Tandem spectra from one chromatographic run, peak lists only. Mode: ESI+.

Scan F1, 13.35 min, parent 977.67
331.32 4;
369.17 3;
461.16 4;
479.51 5;
497.44 7;
541.56 4;
559.54 3;
577.58 11;
585.49 4;
595.69 11;
603.60 21;
621.51 48;
639.64 91;
657.59 18;
707.67 5;
923.67 11;
941.83 28;
959.70 100

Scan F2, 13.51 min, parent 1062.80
639.55 5;
657.53 12;
959.73 15;
977.65 100;
995.60 22;
1044.64 86

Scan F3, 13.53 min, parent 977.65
313.29 3;
369.35 3;
387.41 5;
479.44 6;
497.39 5;
559.63 7;
577.45 6;
585.49 7;
595.66 8;
603.50 27;
621.63 51;
639.58 86;
657.60 21;
707.61 4;
923.86 10;
941.64 25;
959.72 100

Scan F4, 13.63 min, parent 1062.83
639.63 4;
657.47 12;
959.69 15;
977.66 100;
995.73 17;
1044.63 87

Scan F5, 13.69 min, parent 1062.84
639.52 5;
657.49 11;
941.73 3;
959.69 16;
977.66 100;
995.62 20;
1044.66 86

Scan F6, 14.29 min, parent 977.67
331.33 4;
349.35 3;
369.25 6;
479.39 5;
497.41 5;
575.53 4;
577.65 6;
585.43 5;
595.64 6;
603.59 21;
621.64 52;
639.56 100;
641.52 3;
657.66 21;
923.76 14;
941.73 20;
959.76 96

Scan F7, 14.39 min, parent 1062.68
639.50 4;
657.49 12;
959.78 16;
977.67 100;
995.67 18;
1044.64 82

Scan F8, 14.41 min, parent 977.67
387.40 4;
461.58 3;
479.56 8;
497.51 9;
559.63 6;
567.57 3;
577.66 5;
585.64 5;
595.48 10;
603.50 17;
621.52 57;
639.54 100;
657.54 22;
905.71 4;
923.75 12;
941.83 22;
959.72 91

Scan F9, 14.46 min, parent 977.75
387.26 5;
497.49 5;
559.60 4;
577.50 8;
585.57 7;
595.57 10;
603.60 19;
621.51 48;
623.59 3;
639.47 83;
657.54 15;
707.73 4;
923.75 11;
941.72 23;
959.68 100

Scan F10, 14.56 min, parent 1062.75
639.63 4;
657.55 12;
959.68 16;
977.70 100;
995.59 20;
1044.63 83

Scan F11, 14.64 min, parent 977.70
369.34 7;
387.30 5;
479.52 6;
497.27 4;
559.53 6;
577.61 8;
585.59 7;
595.51 7;
603.62 18;
621.51 51;
639.53 100;
641.44 5;
657.61 16;
669.57 3;
707.70 3;
923.73 9;
941.75 31;
959.73 91

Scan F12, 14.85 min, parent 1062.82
639.57 4;
657.48 10;
959.72 14;
977.70 100;
995.59 20;
1044.64 78

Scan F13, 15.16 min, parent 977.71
347.33 3;
369.40 4;
387.24 3;
479.36 4;
497.42 6;
577.53 7;
585.58 5;
595.56 11;
603.59 27;
621.54 51;
623.59 3;
639.60 100;
641.61 3;
657.60 15;
707.45 5;
923.78 15;
941.81 28;
959.71 93

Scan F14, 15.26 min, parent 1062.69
639.57 5;
657.59 11;
959.71 14;
977.68 100;
995.60 22;
1044.64 85

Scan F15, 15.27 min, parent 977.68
369.28 4;
387.39 4;
497.55 6;
559.65 3;
577.52 8;
585.74 4;
595.51 6;
603.61 14;
621.67 37;
623.55 3;
639.62 100;
657.60 13;
707.64 7;
905.75 4;
923.80 10;
941.81 28;
959.71 85

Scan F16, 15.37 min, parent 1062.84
639.63 4;
657.56 12;
959.79 14;
977.68 100;
995.60 19;
1044.66 89

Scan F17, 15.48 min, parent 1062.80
639.56 5;
657.60 11;
959.70 17;
977.67 100;
995.61 22;
1044.66 88

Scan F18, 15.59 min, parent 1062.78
639.52 5;
657.50 11;
941.71 3;
959.78 14;
977.69 100;
995.66 19;
1044.65 84

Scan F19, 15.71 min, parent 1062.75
639.51 5;
657.50 10;
941.71 3;
959.71 16;
977.76 100;
995.59 21;
1044.17 4;
1044.78 78

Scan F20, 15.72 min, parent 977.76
387.44 6;
479.47 5;
497.47 8;
559.33 3;
577.50 12;
585.64 5;
595.58 3;
603.60 19;
621.63 50;
623.71 4;
639.63 90;
657.54 20;
707.65 6;
923.80 13;
941.67 29;
959.79 100

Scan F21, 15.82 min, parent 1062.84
639.52 3;
657.58 14;
959.74 17;
977.67 100;
995.67 17;
1044.74 85

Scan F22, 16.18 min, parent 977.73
369.31 5;
387.23 7;
437.36 4;
479.35 6;
497.37 7;
559.64 8;
577.62 9;
585.52 4;
595.57 5;
603.55 22;
621.60 58;
639.60 92;
641.33 3;
657.68 20;
707.79 4;
923.81 16;
941.82 32;
959.74 100

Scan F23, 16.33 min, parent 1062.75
639.56 4;
657.56 13;
959.73 18;
977.67 100;
995.64 20;
1044.64 85

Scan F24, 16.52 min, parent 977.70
331.37 4;
369.33 4;
387.45 3;
479.35 6;
497.44 7;
559.62 4;
577.69 7;
595.56 3;
603.58 29;
621.59 44;
639.50 79;
657.53 15;
707.56 3;
923.79 12;
941.71 26;
959.78 100

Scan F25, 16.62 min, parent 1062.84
639.51 5;
657.56 11;
959.74 16;
977.70 100;
995.70 20;
1044.64 83

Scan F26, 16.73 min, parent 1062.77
639.58 4;
657.49 11;
959.70 15;
977.69 100;
995.69 20;
1044.68 82

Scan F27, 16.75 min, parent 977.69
331.33 5;
387.35 7;
497.32 4;
559.57 4;
577.46 6;
585.45 5;
595.52 8;
603.51 23;
621.57 54;
623.50 4;
639.61 88;
641.51 4;
657.59 12;
707.57 8;
807.39 4;
923.79 9;
941.75 38;
959.69 100

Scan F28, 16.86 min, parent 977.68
369.31 4;
387.42 3;
479.53 4;
497.55 9;
559.54 4;
577.61 9;
585.62 7;
595.62 6;
603.52 24;
621.65 53;
639.58 100;
657.50 15;
707.77 4;
817.65 3;
923.60 8;
941.70 35;
959.72 92

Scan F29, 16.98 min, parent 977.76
369.46 4;
451.30 4;
479.44 6;
497.38 7;
559.65 4;
577.57 5;
585.59 5;
595.65 6;
603.53 18;
621.59 55;
639.54 87;
641.48 6;
657.53 23;
707.69 4;
923.67 11;
941.82 22;
959.77 100

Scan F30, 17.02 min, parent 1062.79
639.55 4;
657.50 11;
941.72 3;
959.65 15;
977.68 100;
995.66 22;
1044.74 83

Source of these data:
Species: Celastrus orbiculatus
Mass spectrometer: Thermo LTQ
Study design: Fractions and isolated compounds from Celastrus orbiculatus were analysed by mass spectrometry, focusing on dihydroagarofuran sesquiterpenoids. No comparison between experimental groups is defined.
Study: 20200424 Celastrace orbiculatus CBNU
Keywords: Dihydroagarofuran
